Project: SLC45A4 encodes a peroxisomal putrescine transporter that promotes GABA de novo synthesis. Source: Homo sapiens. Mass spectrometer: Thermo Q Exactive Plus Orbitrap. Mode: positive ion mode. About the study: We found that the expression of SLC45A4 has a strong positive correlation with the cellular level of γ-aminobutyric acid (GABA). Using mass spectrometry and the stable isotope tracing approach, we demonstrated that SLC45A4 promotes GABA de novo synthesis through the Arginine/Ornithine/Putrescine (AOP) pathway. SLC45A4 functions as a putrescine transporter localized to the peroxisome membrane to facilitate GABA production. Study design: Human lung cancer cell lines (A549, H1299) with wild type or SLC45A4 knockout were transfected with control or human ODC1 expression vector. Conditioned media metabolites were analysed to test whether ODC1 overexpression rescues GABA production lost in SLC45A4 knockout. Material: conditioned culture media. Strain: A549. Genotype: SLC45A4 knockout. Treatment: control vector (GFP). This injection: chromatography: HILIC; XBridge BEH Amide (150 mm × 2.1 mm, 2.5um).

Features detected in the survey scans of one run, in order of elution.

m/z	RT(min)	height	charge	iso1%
162.113	17.12	3.8e4	-	-
153.102	17.14	3.7e4	-	-
205.107	17.15	4.3e4	-	-
183.113	17.16	4.4e4	-	-
224.121	17.16	3.7e4	-	-
180.159	17.16	3.7e4	-	-
211.096	17.17	5.4e4	-	-
237.164	17.17	4.4e4	-	-
112.112	17.18	4.2e4	-	-
99.081	17.19	4.2e4	-	-
302.196	17.19	4.5e4	-	-
182.139	17.19	4.3e4	-	-
249.073	17.19	4.0e4	-	-
184.889	17.19	3.9e4	-	-
724.469	17.20	4.9e4	-	-
202.107	17.20	4.1e4	-	-
198.185	17.20	3.7e4	-	-
211.096	17.21	5.0e4	-	-
166.052	17.21	4.4e4	-	-
376.211	17.21	4.1e4	-	-
212.128	17.24	3.9e4	-	-
153.103	17.24	3.7e4	-	-
636.417	17.27	8.5e4	-	-
211.096	17.27	5.4e4	-	-
201.073	17.27	5.3e4	-	-
134.118	17.27	4.6e4	-	-
606.370	17.27	4.3e4	-	-
114.055	17.27	3.8e4	-	-
206.129	17.27	3.8e4	-	-
194.139	17.28	4.2e4	-	-
180.159	17.28	3.7e4	-	-
186.995	17.28	4.9e4	-	-
437.792	17.28	4.7e4	-	-
246.170	17.28	3.7e4	-	-
416.286	17.29	8.9e4	-	-
280.954	17.29	3.9e4	-	-
247.034	17.29	3.8e4	-	-
415.278	17.30	9.3e4	-	-
241.105	17.30	5.1e4	-	-
268.176	17.30	4.6e4	-	-
473.302	17.30	3.8e4	-	-
360.223	17.31	1.3e5	-	-
161.081	17.31	1.1e5	-	-
205.107	17.31	4.6e4	-	-
203.053	17.31	4.0e4	-	-
280.175	17.31	4.0e4	-	-
420.279	17.31	3.7e4	-	-
227.139	17.31	1.4e5	-	-
407.262	17.31	3.9e4	-	-
446.260	17.31	3.9e4	-	-
451.288	17.32	4.6e4	-	-
211.096	17.33	4.5e4	-	-
414.270	17.34	4.4e4	-	-
285.174	17.34	3.9e4	-	-
459.806	17.34	4.0e4	-	-
173.129	17.34	3.8e4	-	-
183.113	17.34	3.7e4	-	-
395.239	17.34	3.7e4	-	-
120.102	17.35	4.2e4	-	-
206.028	17.36	5.5e4	-	-
193.123	17.36	4.3e4	-	-
211.095	17.36	5.2e4	-	-
151.087	17.40	4.2e4	-	-
296.170	17.41	4.5e4	-	-
246.153	17.41	3.8e4	-	-
196.133	17.41	3.8e4	-	-
247.004	17.42	6.3e4	-	-
211.096	17.42	5.6e4	-	-
249.073	17.42	4.0e4	-	-
302.196	17.42	4.0e4	-	-
184.889	17.43	4.2e4	-	-
197.128	17.43	4.7e4	-	-
415.779	17.43	4.0e4	-	-
437.793	17.44	3.8e4	-	-
153.103	17.44	3.8e4	-	-
184.097	17.44	3.7e4	-	-
680.443	17.45	6.8e4	-	-
200.023	17.46	4.9e4	-	-
420.279	17.46	4.7e4	-	-
429.275	17.46	4.3e4	-	-
183.062	17.46	3.8e4	-	-
132.066	17.46	4.3e4	-	-
214.983	17.47	4.2e4	-	-
518.317	17.47	6.1e4	-	-
202.107	17.47	3.8e4	-	-
259.115	17.48	4.3e4	-	-
237.164	17.48	4.2e4	-	-
171.113	17.48	4.0e4	-	-
446.260	17.48	3.9e4	-	-
193.123	17.49	3.7e4	-	-
268.176	17.51	3.7e4	-	-
114.055	17.52	4.1e4	-	-
100.087	17.53	4.9e4	-	-
222.005	17.53	4.6e4	-	-
151.087	17.53	4.5e4	-	-
395.239	17.53	3.8e4	-	-
244.166	17.54	6.8e4	-	-
124.040	17.55	3.8e4	-	-
225.110	17.56	3.7e4	-	-
119.082	17.58	5.5e4	-	-
211.096	17.58	5.2e4	-	-
144.928	17.58	8.9e4	-	-
180.159	17.58	3.9e4	-	-
272.258	17.58	3.8e4	-	-
116.090	17.59	8.5e4	-	-
99.081	17.59	4.0e4	-	-
103.051	17.59	4.4e4	-	-
176.092	17.59	3.8e4	-	-
184.097	17.60	3.8e4	-	-
228.144	17.61	1.1e5	-	-
606.369	17.61	4.7e4	-	-
199.046	17.61	4.2e4	-	-
108.081	17.61	3.9e4	-	-
316.197	17.61	1.7e5	-	-
345.231	17.61	8.8e4	-	-
399.249	17.61	4.2e4	-	-
503.330	17.62	5.3e4	-	-
191.103	17.62	4.0e4	-	-
261.131	17.62	3.9e4	-	-
211.095	17.63	5.6e4	-	-
219.110	17.64	4.1e4	-	-
255.120	17.64	4.0e4	-	-
437.792	17.64	3.9e4	-	-
173.129	17.66	3.9e4	-	-
276.196	17.66	3.8e4	-	-
231.084	17.67	4.7e4	-	-
153.103	17.67	4.5e4	-	-
415.779	17.67	4.3e4	-	-
266.160	17.67	4.2e4	-	-
429.275	17.67	3.7e4	-	-
724.469	17.68	4.0e4	-	-
187.144	17.68	3.9e4	-	-
162.113	17.68	3.8e4	-	-
124.040	17.69	3.9e4	-	-
131.082	17.69	4.7e4	-	-
268.176	17.69	4.1e4	-	-
114.055	17.69	4.0e4	-	-
107.967	17.70	4.1e4	-	-
202.107	17.72	3.7e4	-	-
169.127	17.74	1.1e5	-	-
433.284	17.75	4.5e4	-	-
184.889	17.75	4.5e4	-	-
288.253	17.75	4.4e4	-	-
126.055	17.75	3.8e4	-	-
372.259	17.75	5.3e4	-	-
264.253	17.77	7.3e4	-	-
186.953	17.77	3.9e4	-	-
143.082	17.77	3.8e4	-	-
199.046	17.77	3.7e4	-	-
231.084	17.78	4.3e4	-	-
302.269	17.78	5.4e4	-	-
139.075	17.78	4.5e4	-	-
182.118	17.79	1.4e5	-	-
504.338	17.79	1.1e5	-	-
460.312	17.79	1.0e5	-	-
278.212	17.79	5.5e4	-	-
207.086	17.79	4.0e4	-	-
141.091	17.79	3.9e4	-	-
256.154	17.80	6.4e4	-	-
276.196	17.80	5.3e4	-	-
255.207	17.80	4.2e4	-	-
228.159	17.80	3.7e4	-	-
247.227	17.80	6.4e4	-	-
227.212	17.80	5.6e4	-	-
141.102	17.80	5.0e4	-	-
106.050	17.80	4.6e4	-	-
124.040	17.80	3.7e4	-	-
153.103	17.81	4.3e4	-	-
169.122	17.81	3.9e4	-	-
233.100	17.81	4.5e4	-	-
211.097	17.82	6.3e4	-	-
222.170	17.82	4.3e4	-	-
134.118	17.82	4.0e4	-	-
99.081	17.83	4.2e4	-	-
237.144	17.84	8.7e4	-	-
214.144	17.84	7.7e4	-	-
228.150	17.84	5.9e4	-	-
298.150	17.84	3.9e4	-	-
376.211	17.84	3.9e4	-	-
127.087	17.84	1.2e5	-	-
272.258	17.84	5.0e4	-	-
226.165	17.84	4.6e4	-	-
197.128	17.84	4.1e4	-	-
121.101	17.84	3.7e4	-	-
406.280	17.85	1.0e5	-	-
289.293	17.85	4.6e4	-	-
183.113	17.85	3.7e4	-	-
304.285	17.85	1.2e5	-	-
240.131	17.85	7.8e4	-	-
222.062	17.85	4.6e4	-	-
284.295	17.85	4.5e4	-	-
199.170	17.85	4.5e4	-	-
186.149	17.86	4.6e4	-	-
213.149	17.86	4.2e4	-	-
724.469	17.86	3.8e4	-	-
123.117	17.87	4.5e4	-	-
240.884	17.87	4.4e4	-	-
282.191	17.88	6.9e4	-	-
143.082	17.88	3.9e4	-	-
207.086	17.88	3.8e4	-	-
223.154	17.88	1.3e5	-	-
392.264	17.88	8.9e4	-	-
414.270	17.88	6.0e4	-	-
240.181	17.88	6.0e4	-	-
394.301	17.88	5.6e4	-	-
227.175	17.88	5.6e4	-	-
282.119	17.88	5.1e4	-	-
399.178	17.88	5.1e4	-	-
195.149	17.88	4.4e4	-	-
474.291	17.88	4.0e4	-	-
145.061	17.88	3.8e4	-	-
163.133	17.89	1.8e5	-	-
130.123	17.89	4.2e4	-	-
225.196	17.89	4.0e4	-	-
89.054	17.89	3.9e4	-	-
141.091	17.90	3.9e4	-	-
137.096	17.90	3.8e4	-	-
230.248	17.90	1.1e5	-	-
172.133	17.90	8.1e4	-	-
209.154	17.90	4.4e4	-	-
262.165	17.90	4.4e4	-	-
413.266	17.91	9.1e4	-	-
151.087	17.91	5.3e4	-	-
402.358	17.91	4.8e4	-	-
210.185	17.91	4.4e4	-	-
267.195	17.91	4.2e4	-	-
109.076	17.91	4.0e4	-	-
518.317	17.91	3.9e4	-	-
120.056	17.91	6.8e4	-	-
140.107	17.91	3.8e4	-	-
449.338	17.92	4.0e4	-	-
267.180	17.93	1.2e5	-	-
222.149	17.93	5.2e4	-	-
240.196	17.93	4.4e4	-	-
214.180	17.93	4.1e4	-	-
198.149	17.93	9.3e4	-	-
244.227	17.93	6.1e4	-	-
416.374	17.94	6.8e4	-	-
384.326	17.94	5.7e4	-	-
228.159	17.94	4.0e4	-	-
233.079	17.94	8.1e4	-	-
239.164	17.94	4.2e4	-	-
246.170	17.94	3.9e4	-	-
284.185	17.94	3.9e4	-	-
209.173	17.96	3.9e4	-	-
180.102	17.96	8.8e4	-	-
196.133	17.96	5.1e4	-	-
180.159	17.96	4.6e4	-	-
253.191	17.96	4.5e4	-	-
518.317	17.96	3.9e4	-	-
185.081	17.96	3.8e4	-	-
162.091	17.97	4.7e4	-	-
268.176	17.97	4.1e4	-	-
194.139	17.97	4.0e4	-	-
195.186	17.97	3.8e4	-	-
261.110	17.98	1.9e5	-	-
441.298	17.99	1.6e5	-	-
365.136	17.99	1.4e5	-	-
477.369	17.99	7.6e4	-	-
326.217	17.99	6.3e4	-	-
380.255	17.99	3.8e4	-	-
493.350	17.99	4.8e4	-	-
186.953	17.99	4.0e4	-	-
174.149	18.00	5.4e4	-	-
150.091	18.00	5.0e4	-	-
442.301	18.00	5.0e4	-	-
142.123	18.01	4.1e4	-	-
266.160	18.02	4.2e4	-	-
123.100	18.03	1.2e5	-	-
154.123	18.03	7.2e4	-	-
179.128	18.03	3.8e4	-	-
384.208	18.04	1.9e5	-	-
337.105	18.04	1.5e5	-	-
156.138	18.04	1.5e5	-	-
552.197	18.04	4.3e4	-	-
123.092	18.04	4.1e4	-	-
284.331	18.04	4.1e4	-	-
425.363	18.04	4.0e4	-	-
108.081	18.04	4.0e4	-	-
121.040	18.04	4.0e4	-	-
430.265	18.04	4.0e4	-	-
107.967	18.06	4.5e4	-	-
469.329	18.08	5.7e4	-	-
448.350	18.08	5.3e4	-	-
447.347	18.11	1.8e5	-	-
112.112	18.11	4.6e4	-	-
244.264	18.12	7.8e4	-	-
163.983	18.14	5.0e4	-	-
219.174	18.15	5.8e4	-	-
200.201	18.18	6.1e4	-	-
680.443	18.18	3.8e4	-	-
214.253	18.22	4.8e4	-	-
390.046	18.22	4.3e4	-	-
269.979	18.22	3.8e4	-	-
610.184	18.28	6.7e4	1	54
144.138	18.30	3.8e4	-	-
202.180	18.33	1.7e5	-	-
368.425	18.33	6.9e4	-	-
721.507	18.35	1.4e5	-	-
663.453	18.35	1.2e5	-	-
172.170	18.35	3.8e4	-	-
299.110	18.36	9.6e4	-	-
722.510	18.37	7.2e4	-	-
664.457	18.38	6.4e4	-	-
682.487	18.39	5.7e4	-	-
686.201	18.41	7.0e4	-	-
684.203	18.45	1.3e5	1	65
624.236	18.48	4.2e4	-	-
158.190	18.51	5.1e4	-	-
760.220	18.62	9.2e4	1	56
628.375	18.62	7.4e4	-	-
758.222	18.64	1.7e5	1	74
698.255	18.72	1.5e5	-	-
393.266	18.73	3.9e4	-	-
310.222	18.76	4.6e4	-	-
180.982	18.76	4.6e4	-	-
699.256	18.76	9.3e4	-	-
700.254	18.76	7.6e4	-	-
237.159	18.79	5.1e4	-	-
386.074	18.82	5.1e4	-	-
279.074	18.82	1.5e5	-	-
257.190	18.82	4.7e4	-	-
179.118	18.84	5.1e4	-	-
210.185	18.84	4.1e4	-	-
214.036	18.86	5.5e4	-	-
832.241	18.87	9.1e4	1	78
200.057	18.87	4.7e4	-	-
272.258	18.87	4.5e4	-	-
297.104	18.88	4.1e4	-	-
468.139	18.88	3.7e4	-	-
240.087	18.89	7.2e4	-	-
326.196	18.89	4.7e4	-	-
199.073	18.93	9.3e4	-	-
289.293	18.93	3.8e4	-	-
182.190	18.94	1.3e5	-	-
214.984	18.94	1.1e5	-	-
834.239	18.94	6.1e4	-	-
357.096	18.94	4.7e4	-	-
216.979	18.94	4.3e4	-	-
184.097	19.01	3.7e4	-	-
325.212	19.01	4.3e4	-	-
226.055	19.02	7.2e4	-	-
243.064	19.02	7.7e4	-	-
250.180	19.02	4.2e4	-	-
144.175	19.04	7.9e4	-	-
204.102	19.04	4.3e4	-	-
270.073	19.04	7.1e4	-	-
400.254	19.06	3.8e4	-	-
470.155	19.07	4.8e4	-	-
123.117	19.07	3.9e4	-	-
130.123	19.07	3.9e4	-	-
294.206	19.09	1.2e5	-	-
772.274	19.09	7.4e4	-	-
773.274	19.10	5.9e4	-	-
126.092	19.10	3.9e4	-	-
241.095	19.12	7.1e4	-	-
244.264	19.12	5.3e4	-	-
216.099	19.13	4.0e4	-	-
103.087	19.14	9.9e4	-	-
186.185	19.15	5.7e4	-	-
256.264	19.19	1.0e5	-	-
774.273	19.19	4.6e4	-	-
396.128	19.21	4.9e4	-	-
284.295	19.23	6.5e4	-	-
368.064	19.23	4.5e4	-	-
381.117	19.24	4.6e4	-	-
195.149	19.24	4.4e4	-	-
214.253	19.24	3.7e4	-	-
217.083	19.25	5.1e4	-	-
210.041	19.27	9.8e4	-	-
160.062	19.28	1.4e5	-	-
247.154	19.28	3.8e4	-	-
344.207	19.32	4.5e4	-	-
158.056	19.33	7.1e4	-	-
196.036	19.33	3.9e4	-	-
195.113	19.35	9.5e4	-	-
264.144	19.35	4.2e4	-	-
151.123	19.40	4.1e4	-	-
252.181	19.42	3.9e4	-	-
302.090	19.43	4.8e4	-	-
219.174	19.44	3.7e4	-	-
179.057	19.51	3.9e4	-	-
287.100	19.53	1.2e5	-	-
138.030	19.53	1.2e5	-	-
386.094	19.53	5.5e4	-	-
182.067	19.59	5.3e4	-	-
232.066	19.61	4.6e4	-	-
198.062	19.66	5.2e4	-	-
551.632	19.73	3.7e4	-	-
112.112	19.85	3.9e4	-	-
550.629	19.86	8.9e4	-	-
178.134	19.92	1.9e5	-	-
250.058	19.93	6.4e4	-	-
103.132	19.96	9.5e4	-	-
129.077	20.07	1.3e5	-	-
284.186	20.12	3.8e4	-	-
116.144	20.12	2.0e5	-	-
113.054	20.12	4.0e4	-	-
217.107	20.13	8.7e4	-	-
149.084	20.17	4.2e4	-	-
